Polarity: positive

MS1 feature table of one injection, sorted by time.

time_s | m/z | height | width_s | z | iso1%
362 | 327.076 | 3.8e3 | 4 | 1 | 25
363 | 436.282 | 1.0e4 | 5 | - | -
365 | 239.966 | 1.0e4 | 6 | - | -
365 | 282.907 | 4.2e3 | 4 | - | -
365 | 272.933 | 7.6e3 | 10 | - | -
365 | 468.369 | 5.3e3 | 4 | 1 | 31
366 | 185.115 | 4.5e3 | 79 | - | -
366 | 282.903 | 4.5e3 | 12 | - | -
367 | 330.335 | 1.1e4 | 3 | 1 | 19
367 | 235.169 | 2.4e4 | 3 | 1 | 18
367 | 386.327 | 4.1e3 | 3 | 1 | 33
368 | 448.342 | 3.8e4 | 3 | 1 | 23
368 | 508.341 | 7.5e3 | 3 | 1 | 23
368 | 528.307 | 5.8e3 | 3 | 1 | 33
369 | 454.292 | 3.7e4 | 3 | 1 | 19
369 | 313.274 | 2.9e4 | 3 | 1 | 19
369 | 246.623 | 7.0e3 | 3 | - | -
369 | 376.216 | 6.2e3 | 4 | 1 | 22
369 | 476.277 | 6.2e3 | 4 | 1 | 31
369 | 335.189 | 1.3e4 | 4 | - | -
369 | 358.204 | 1.1e4 | 4 | - | -
369 | 317.180 | 1.0e4 | 4 | 1 | 18
369 | 570.354 | 7.8e3 | 3 | 1 | 30
369 | 353.201 | 6.1e3 | 3 | - | -
369 | 342.226 | 5.1e3 | 4 | 1 | 36
369 | 492.238 | 5.0e3 | 3 | 1 | 23
369 | 261.223 | 4.8e3 | 3 | - | -
369 | 398.318 | 4.7e3 | 3 | 1 | 25
370 | 319.224 | 9.8e3 | 3 | 1 | 24
370 | 376.332 | 1.1e4 | 3 | 1 | 27
370 | 462.298 | 3.6e4 | 3 | 1 | 20
370 | 496.567 | 2.0e4 | 2 | - | -
370 | 184.073 | 1.1e4 | 2 | - | -
370 | 309.625 | 1.0e4 | 3 | 1 | 11
370 | 597.281 | 6.7e3 | 3 | 1 | 31
370 | 301.635 | 4.2e3 | 3 | 2 | 38
370 | 534.295 | 4.0e3 | 3 | 1 | 29
371 | 580.291 | 2.3e4 | 3 | 1 | 26
371 | 61.008 | 5.6e3 | 171 | - | -
371 | 240.102 | 4.6e3 | 3 | - | -
371 | 291.230 | 8.5e3 | 3 | 1 | 20
371 | 276.650 | 5.2e3 | 2 | - | -
371 | 239.966 | 8.2e3 | 10 | - | -
371 | 340.320 | 7.8e3 | 5 | - | -
372 | 337.275 | 3.9e3 | 5 | 1 | 22
373 | 184.004 | 8.5e3 | 5 | - | -
373 | 448.332 | 4.3e3 | 3 | - | -
373 | 426.347 | 9.7e3 | 3 | 1 | 33
374 | 489.146 | 4.9e3 | 3 | - | -
374 | 394.329 | 4.5e3 | 3 | - | -
375 | 285.221 | 3.4e4 | 3 | 1 | 19
375 | 343.222 | 1.5e4 | 3 | 1 | 21
375 | 341.178 | 1.5e4 | 3 | 1 | 20
375 | 267.210 | 1.0e4 | 3 | 1 | 22
375 | 504.308 | 9.2e3 | 3 | 1 | 26
375 | 366.227 | 4.0e3 | 3 | - | -
375 | 301.076 | 4.5e3 | 38 | 1 | 21
375 | 796.538 | 1.1e4 | 3 | 1 | 41
375 | 642.364 | 4.7e3 | 8 | - | -
375 | 367.228 | 4.3e3 | 4 | 1 | 30
376 | 546.355 | 3.2e4 | 3 | 1 | 24
376 | 327.232 | 2.0e4 | 3 | 1 | 21
376 | 757.469 | 7.4e3 | 4 | - | -
376 | 292.657 | 7.0e3 | 3 | 2 | 31
376 | 336.309 | 1.4e4 | 3 | 1 | 20
377 | 335.279 | 3.5e4 | 3 | - | -
377 | 538.244 | 1.4e4 | 3 | 1 | 28
377 | 255.631 | 1.2e4 | 3 | 2 | 27
377 | 151.096 | 9.6e3 | 3 | - | -
377 | 329.209 | 7.7e3 | 3 | 1 | 19
377 | 555.237 | 5.4e3 | 3 | - | -
377 | 316.232 | 5.1e3 | 5 | - | -
377 | 375.203 | 4.4e3 | 4 | - | -
377 | 560.224 | 4.3e3 | 3 | - | -
377 | 449.198 | 3.1e4 | 3 | 1 | 16
377 | 473.266 | 1.2e4 | 3 | 2 | 46
377 | 490.223 | 9.3e3 | 3 | 1 | 24
377 | 454.679 | 7.6e3 | 2 | - | -
377 | 433.230 | 6.5e3 | 3 | 1 | 23
377 | 288.600 | 5.5e3 | 3 | - | -
377 | 472.214 | 4.9e3 | 3 | - | -
377 | 265.600 | 3.9e3 | 3 | - | -
377 | 713.444 | 2.0e4 | 4 | 1 | 31
377 | 282.281 | 6.8e3 | 4 | 1 | 19
377 | 945.521 | 5.7e3 | 3 | 1 | 48
378 | 513.262 | 1.2e4 | 3 | 2 | 46
378 | 486.300 | 9.3e3 | 3 | 2 | 60
378 | 647.436 | 7.5e3 | 4 | - | -
378 | 505.274 | 5.0e3 | 3 | 2 | 50
378 | 685.391 | 4.8e3 | 4 | 1 | 35
378 | 390.337 | 4.6e3 | 3 | - | -
378 | 669.418 | 3.8e4 | 3 | 1 | 27
378 | 987.569 | 1.5e4 | 3 | 1 | 47
378 | 752.943 | 4.4e3 | 2 | 1 | 41
379 | 524.300 | 1.3e4 | 3 | 1 | 46
379 | 318.616 | 8.1e3 | 4 | - | -
379 | 595.260 | 5.9e3 | 4 | 1 | 29
379 | 277.669 | 5.7e3 | 3 | - | -
379 | 482.737 | 5.1e3 | 3 | 2 | 37
379 | 522.794 | 4.6e3 | 3 | - | -
379 | 664.245 | 4.4e3 | 4 | - | -
379 | 570.266 | 3.9e3 | 3 | - | -
379 | 517.311 | 3.9e3 | 3 | 2 | 44
379 | 762.978 | 3.1e4 | 2 | 2 | 75
379 | 507.322 | 2.8e4 | 3 | 2 | 64
379 | 526.300 | 2.7e4 | 3 | 2 | 52
379 | 518.732 | 2.4e4 | 3 | - | -
379 | 564.315 | 2.1e4 | 4 | 1 | 28
379 | 502.347 | 2.0e4 | 4 | 1 | 32
379 | 184.073 | 1.7e4 | 4 | - | -
379 | 496.973 | 1.3e4 | 2 | - | -
379 | 765.979 | 1.3e4 | 3 | 2 | 95
379 | 599.438 | 1.2e4 | 2 | 1 | 26
379 | 356.527 | 1.2e4 | 3 | 3 | 57
379 | 498.091 | 9.2e3 | 2 | - | -
379 | 177.957 | 9.0e3 | 5 | - | -
379 | 269.643 | 8.9e3 | 4 | 2 | 28
379 | 602.273 | 8.1e3 | 4 | - | -
379 | 797.477 | 8.0e3 | 3 | 2 | 78
379 | 318.119 | 7.1e3 | 4 | - | -
379 | 805.466 | 6.7e3 | 2 | 2 | 79
379 | 267.943 | 6.3e3 | 3 | - | -
379 | 258.643 | 6.3e3 | 3 | - | -
379 | 754.986 | 5.7e3 | 3 | 2 | 97
379 | 297.148 | 5.5e3 | 4 | - | -
379 | 641.365 | 5.5e3 | 4 | - | -
379 | 557.290 | 4.8e3 | 3 | - | -
379 | 997.675 | 4.4e3 | 3 | 1 | 52
379 | 502.012 | 4.1e3 | 2 | - | -
379 | 597.282 | 3.6e4 | 4 | 1 | 28
379 | 301.635 | 1.6e4 | 4 | 2 | 38
379 | 280.170 | 1.5e4 | 3 | - | -
379 | 289.177 | 1.1e4 | 3 | - | -
379 | 557.797 | 1.0e4 | 3 | 2 | 47
379 | 603.409 | 8.7e3 | 4 | - | -
379 | 586.305 | 7.4e3 | 4 | 1 | 35
379 | 450.358 | 7.3e3 | 3 | 1 | 30
379 | 565.781 | 6.7e3 | 3 | 1 | 19
379 | 620.690 | 6.7e3 | 3 | - | -
379 | 374.190 | 6.0e3 | 4 | 2 | 39
379 | 534.789 | 5.6e3 | 3 | 1 | 35
379 | 342.336 | 5.2e3 | 3 | - | -
379 | 665.258 | 5.1e3 | 4 | 1 | 35
380 | 603.298 | 2.5e4 | 4 | 1 | 20
380 | 618.247 | 6.1e3 | 4 | - | -
380 | 619.263 | 5.7e3 | 4 | - | -
380 | 366.336 | 3.4e4 | 3 | 1 | 24
380 | 528.318 | 8.9e3 | 3 | 2 | 48
381 | 544.337 | 3.0e4 | 3 | 1 | 22
381 | 559.383 | 1.3e4 | 4 | - | -
381 | 576.655 | 1.2e4 | 3 | - | -
381 | 365.134 | 1.4e4 | 4 | - | -
381 | 280.657 | 2.1e4 | 3 | 2 | 31
381 | 532.618 | 1.3e4 | 3 | - | -
381 | 337.273 | 8.6e3 | 5 | 1 | 21
381 | 553.313 | 8.1e3 | 4 | 1 | 26
381 | 560.409 | 6.2e3 | 3 | - | -
381 | 606.307 | 5.8e3 | 4 | 1 | 25
382 | 365.139 | 1.4e4 | 2 | 1 | 20
382 | 516.383 | 8.6e3 | 3 | 1 | 25
382 | 547.235 | 4.8e3 | 4 | 1 | 26
382 | 531.265 | 4.7e3 | 4 | 1 | 24
382 | 399.252 | 1.5e4 | 4 | - | -
382 | 509.285 | 7.5e3 | 4 | 1 | 29
382 | 488.583 | 6.2e3 | 3 | - | -
382 | 437.197 | 4.6e3 | 6 | - | -
382 | 471.331 | 2.6e4 | 4 | - | -
383 | 427.306 | 3.7e4 | 4 | - | -
383 | 465.260 | 6.4e3 | 4 | 1 | 28
383 | 315.179 | 4.4e3 | 5 | - | -
383 | 383.278 | 2.5e4 | 4 | - | -
383 | 472.358 | 1.2e4 | 4 | - | -
383 | 402.354 | 1.1e4 | 3 | 1 | 18
383 | 271.154 | 9.3e3 | 3 | 1 | 19
383 | 239.969 | 7.9e3 | 4 | - | -
383 | 428.329 | 1.1e4 | 3 | - | -
383 | 184.003 | 7.7e3 | 6 | - | -
383 | 356.278 | 5.8e3 | 4 | 1 | 24
383 | 384.307 | 5.4e3 | 3 | 1 | 23
383 | 405.467 | 4.2e3 | 2 | - | -
383 | 165.987 | 4.1e3 | 13 | - | -
384 | 332.332 | 2.4e4 | 3 | 1 | 25
384 | 317.210 | 1.7e4 | 4 | 1 | 18
384 | 428.335 | 1.1e4 | 4 | 1 | 26
384 | 435.305 | 6.2e3 | 4 | 2 | 52
384 | 231.907 | 4.0e3 | 3 | - | -
384 | 400.547 | 1.9e4 | 3 | - | -
384 | 277.216 | 6.7e3 | 4 | - | -
384 | 394.331 | 5.3e3 | 3 | 1 | 23
384 | 303.231 | 3.7e4 | 3 | 1 | 19
384 | 359.189 | 5.8e3 | 3 | - | -
385 | 422.324 | 1.0e4 | 3 | 1 | 26
385 | 408.292 | 8.2e3 | 3 | 1 | 31
385 | 327.249 | 5.9e3 | 3 | 1 | 20
385 | 285.221 | 4.5e3 | 3 | - | -
385 | 430.275 | 4.4e3 | 3 | 1 | 26
385 | 385.192 | 6.7e3 | 3 | 1 | 21
385 | 170.096 | 3.8e3 | 4 | - | -
386 | 329.246 | 1.0e4 | 4 | 1 | 22
386 | 305.248 | 1.4e4 | 3 | 1 | 22
386 | 316.231 | 6.0e3 | 4 | - | -
386 | 586.242 | 5.9e3 | 3 | - | -
386 | 587.158 | 4.0e3 | 3 | - | -
386 | 782.565 | 1.9e4 | 8 | 1 | 39
386 | 536.228 | 1.1e4 | 3 | 1 | 34
386 | 279.092 | 9.5e3 | 7 | - | -
386 | 301.608 | 8.9e3 | 4 | 2 | 36
386 | 278.604 | 7.8e3 | 4 | - | -
386 | 268.636 | 6.3e3 | 2 | 2 | 29
386 | 581.248 | 6.2e3 | 3 | 1 | 25
386 | 518.758 | 5.8e3 | 2 | - | -
386 | 564.260 | 5.7e3 | 3 | - | -
386 | 510.268 | 3.8e3 | 2 | 2 | 68
387 | 480.705 | 3.6e4 | 3 | - | -
387 | 260.133 | 2.6e4 | 2 | - | -
387 | 459.244 | 1.5e4 | 4 | - | -
387 | 498.229 | 1.4e4 | 4 | - | -
387 | 251.642 | 1.4e4 | 3 | 2 | 36
387 | 480.817 | 1.2e4 | 2 | 1 | 21
387 | 457.202 | 1.1e4 | 3 | 1 | 18
387 | 725.554 | 9.4e3 | 7 | 1 | 35
387 | 808.582 | 5.7e3 | 8 | 1 | 47
387 | 959.604 | 4.3e3 | 2 | 1 | 57
387 | 499.285 | 3.3e4 | 2 | - | -
387 | 470.384 | 1.6e4 | 3 | - | -
387 | 997.555 | 1.4e4 | 3 | - | -
387 | 308.294 | 1.0e4 | 3 | 1 | 24
387 | 491.296 | 5.0e3 | 2 | 1 | 25
388 | 512.316 | 4.7e3 | 3 | 2 | 67
388 | 475.412 | 4.2e3 | 4 | 1 | 33
388 | 478.276 | 3.1e4 | 3 | 2 | 42
388 | 629.314 | 2.0e4 | 4 | 1 | 24
388 | 528.363 | 1.5e4 | 3 | 1 | 20
388 | 955.541 | 1.1e4 | 3 | 1 | 44
388 | 644.262 | 5.0e3 | 4 | - | -
388 | 522.886 | 2.2e4 | 2 | 1 | 43
388 | 322.631 | 1.6e4 | 4 | 1 | 11
388 | 289.658 | 1.1e4 | 5 | 2 | 32
388 | 497.250 | 8.9e3 | 3 | 2 | 47
388 | 273.166 | 6.5e3 | 3 | 2 | 54
388 | 314.642 | 6.4e3 | 4 | 2 | 44
388 | 239.636 | 6.3e3 | 3 | - | -
388 | 524.007 | 5.6e3 | 2 | - | -
389 | 541.329 | 2.0e4 | 3 | 2 | 57
389 | 272.666 | 1.7e4 | 4 | 2 | 40
389 | 623.296 | 1.1e4 | 4 | 1 | 25
389 | 491.309 | 6.2e3 | 3 | 1 | 37
389 | 184.072 | 5.8e3 | 2 | - | -
389 | 590.329 | 5.6e3 | 4 | 1 | 50
389 | 364.258 | 4.8e3 | 4 | - | -
389 | 508.284 | 4.0e3 | 3 | - | -
389 | 266.284 | 2.4e4 | 4 | 1 | 17
389 | 457.271 | 1.8e4 | 2 | 2 | 49
389 | 239.126 | 1.8e4 | 5 | - | -
389 | 456.218 | 1.5e4 | 4 | - | -
389 | 607.310 | 1.2e4 | 4 | 1 | 22
389 | 438.788 | 1.2e4 | 2 | - | -
389 | 525.301 | 1.0e4 | 10 | - | -
389 | 417.235 | 8.9e3 | 4 | 1 | 19
389 | 420.285 | 8.1e3 | 4 | - | -
389 | 257.601 | 7.3e3 | 4 | - | -
389 | 913.529 | 6.6e3 | 3 | 1 | 40
389 | 364.264 | 5.0e3 | 3 | - | -
389 | 510.288 | 4.1e3 | 3 | - | -
389 | 476.746 | 3.9e3 | 3 | - | -
389 | 474.228 | 1.1e4 | 4 | - | -
389 | 506.277 | 1.0e4 | 3 | 1 | 36
389 | 260.658 | 1.0e4 | 3 | - | -
389 | 257.598 | 7.0e3 | 4 | - | -
389 | 494.217 | 6.0e3 | 2 | 1 | 37
389 | 372.345 | 5.4e3 | 4 | 1 | 28
389 | 323.133 | 5.4e3 | 4 | - | -
389 | 251.149 | 3.9e3 | 3 | - | -
390 | 426.566 | 3.5e4 | 3 | 1 | 6
390 | 539.239 | 7.4e3 | 3 | - | -
390 | 530.324 | 1.2e4 | 3 | - | -
390 | 562.242 | 6.2e3 | 11 | 1 | 23
390 | 239.966 | 4.4e3 | 3 | - | -
390 | 448.340 | 1.4e4 | 3 | - | -
390 | 400.304 | 5.2e3 | 10 | - | -
390 | 389.264 | 3.9e3 | 3 | - | -
391 | 284.296 | 1.5e4 | 4 | - | -
391 | 198.941 | 1.0e4 | 1 | - | -
391 | 188.918 | 9.4e3 | 1 | - | -
391 | 231.910 | 8.1e3 | 3 | - | -
391 | 280.099 | 7.1e3 | 1 | - | -
391 | 101.949 | 5.4e3 | 2 | - | -
391 | 594.352 | 1.1e4 | 3 | 1 | 30
391 | 548.372 | 6.2e3 | 3 | 1 | 28
392 | 572.370 | 3.5e4 | 3 | 1 | 27
392 | 305.663 | 6.3e3 | 3 | 2 | 32
392 | 251.642 | 5.7e3 | 3 | - | -
392 | 498.229 | 6.1e3 | 3 | - | -
392 | 499.285 | 5.6e3 | 2 | - | -
392 | 482.315 | 1.4e4 | 3 | - | -
392 | 300.991 | 7.4e3 | 4 | 1 | 18
392 | 457.204 | 5.0e3 | 4 | 1 | 19
392 | 363.320 | 4.2e3 | 4 | - | -
393 | 272.936 | 4.3e3 | 2 | - | -
393 | 406.271 | 1.0e4 | 3 | 1 | 17
393 | 399.175 | 7.5e3 | 3 | - | -
393 | 468.309 | 6.7e3 | 5 | 1 | 24
393 | 301.140 | 5.4e3 | 5 | - | -
393 | 574.313 | 5.1e3 | 5 | - | -
393 | 546.276 | 4.4e3 | 7 | 1 | 30
394 | 411.093 | 1.3e4 | 3 | - | -
394 | 289.658 | 4.2e3 | 3 | - | -
394 | 412.091 | 4.2e3 | 2 | - | -
395 | 510.354 | 1.8e4 | 5 | 1 | 23
395 | 184.003 | 7.5e3 | 30 | - | -
396 | 239.966 | 6.9e3 | 5 | - | -
396 | 342.336 | 1.0e4 | 3 | - | -
397 | 466.324 | 3.4e4 | 4 | 1 | 17
397 | 165.987 | 4.8e3 | 9 | - | -
397 | 528.307 | 5.4e3 | 3 | - | -
397 | 520.234 | 4.3e3 | 4 | 1 | 36
397 | 501.227 | 3.9e3 | 3 | - | -
398 | 464.531 | 3.6e4 | 3 | 1 | 2
398 | 251.636 | 3.3e4 | 4 | 2 | 28
398 | 459.219 | 3.0e4 | 4 | 1 | 18
398 | 292.300 | 7.1e3 | 4 | 1 | 22
398 | 243.644 | 5.7e3 | 2 | 2 | 38
398 | 270.609 | 5.1e3 | 5 | - | -
398 | 502.261 | 3.3e4 | 3 | 1 | 19
398 | 530.358 | 1.1e4 | 3 | 1 | 23
398 | 273.667 | 1.0e4 | 3 | - | -
398 | 482.235 | 8.0e3 | 4 | - | -
398 | 443.250 | 6.4e3 | 5 | - | -
398 | 565.254 | 5.0e3 | 4 | 1 | 23
398 | 570.353 | 2.3e4 | 3 | 1 | 24
398 | 780.510 | 5.4e3 | 3 | 1 | 44
399 | 293.663 | 1.8e4 | 3 | 2 | 32
399 | 632.322 | 4.2e3 | 3 | 1 | 36
399 | 440.412 | 5.7e3 | 3 | - | -
399 | 414.356 | 6.9e3 | 3 | 1 | 29
399 | 253.633 | 5.1e3 | 3 | 2 | 29
399 | 427.304 | 4.4e3 | 16 | - | -
399 | 358.367 | 3.5e4 | 3 | 1 | 22
399 | 490.290 | 5.2e3 | 3 | 1 | 27
399 | 217.104 | 4.1e3 | 5 | - | -
400 | 272.933 | 5.0e3 | 21 | - | -
400 | 736.481 | 7.2e3 | 4 | 1 | 39
401 | 274.656 | 1.1e4 | 3 | 2 | 28
401 | 297.240 | 3.9e3 | 6 | - | -
401 | 125.087 | 4.1e3 | 8 | - | -
402 | 331.262 | 2.3e4 | 3 | 1 | 20
402 | 309.279 | 6.8e3 | 3 | - | -
402 | 239.966 | 6.6e3 | 10 | - | -
402 | 692.456 | 7.2e3 | 4 | 1 | 32
403 | 350.325 | 2.3e4 | 4 | 1 | 18
403 | 349.295 | 2.1e4 | 4 | - | -
403 | 151.096 | 9.6e3 | 3 | 1 | 10
403 | 343.225 | 7.8e3 | 3 | 1 | 24
403 | 394.350 | 4.5e3 | 4 | - | -
403 | 228.233 | 1.6e4 | 3 | - | -
404 | 464.531 | 3.0e4 | 3 | - | -
404 | 459.218 | 2.3e4 | 4 | - | -
404 | 548.265 | 4.8e3 | 2 | 1 | 40
404 | 243.644 | 4.5e3 | 5 | 1 | 25
404 | 520.230 | 4.2e3 | 5 | 1 | 38
404 | 270.605 | 4.0e3 | 5 | - | -
404 | 678.478 | 4.0e3 | 5 | 1 | 41
404 | 502.260 | 2.5e4 | 5 | - | -
404 | 292.300 | 6.0e3 | 5 | 1 | 26
404 | 648.428 | 5.9e3 | 4 | 1 | 36
404 | 217.104 | 4.4e3 | 3 | - | -
405 | 634.449 | 5.7e3 | 5 | 1 | 39
405 | 506.358 | 4.3e3 | 4 | - | -
406 | 590.425 | 6.9e3 | 4 | 1 | 30
406 | 604.404 | 5.1e3 | 4 | 1 | 38
406 | 426.356 | 4.9e3 | 4 | - | -
406 | 125.086 | 4.5e3 | 6 | - | -
407 | 313.272 | 8.9e3 | 6 | 1 | 20
407 | 523.237 | 6.8e3 | 6 | - | -
407 | 507.268 | 5.9e3 | 6 | - | -
407 | 450.282 | 4.4e3 | 5 | - | -
408 | 546.399 | 6.1e3 | 6 | 1 | 31
408 | 677.337 | 4.9e3 | 3 | 1 | 43
408 | 534.391 | 4.9e3 | 4 | 1 | 24
408 | 502.371 | 4.7e3 | 5 | - | -
408 | 512.308 | 4.3e3 | 3 | 1 | 24
409 | 536.370 | 4.7e3 | 5 | - | -
409 | 560.380 | 4.4e3 | 5 | 1 | 42
409 | 644.376 | 4.9e3 | 4 | 1 | 28
410 | 217.107 | 4.8e3 | 7 | - | -
410 | 419.275 | 4.7e3 | 5 | 1 | 24
410 | 516.354 | 3.9e3 | 4 | 1 | 33
411 | 474.298 | 5.7e3 | 3 | 1 | 30
411 | 125.086 | 4.9e3 | 8 | - | -
411 | 245.635 | 4.4e3 | 3 | 2 | 29
412 | 346.270 | 5.0e3 | 3 | 1 | 20
412 | 324.290 | 5.2e3 | 3 | 1 | 25
412 | 360.361 | 1.1e4 | 3 | - | -
413 | 504.305 | 2.1e4 | 3 | 1 | 20
413 | 450.355 | 1.3e4 | 3 | 1 | 23
413 | 520.273 | 1.0e4 | 3 | 1 | 21
413 | 477.231 | 4.7e3 | 4 | - | -
413 | 260.638 | 1.3e4 | 2 | 2 | 41
413 | 285.241 | 9.0e3 | 3 | 1 | 17
413 | 428.584 | 7.9e3 | 2 | - | -
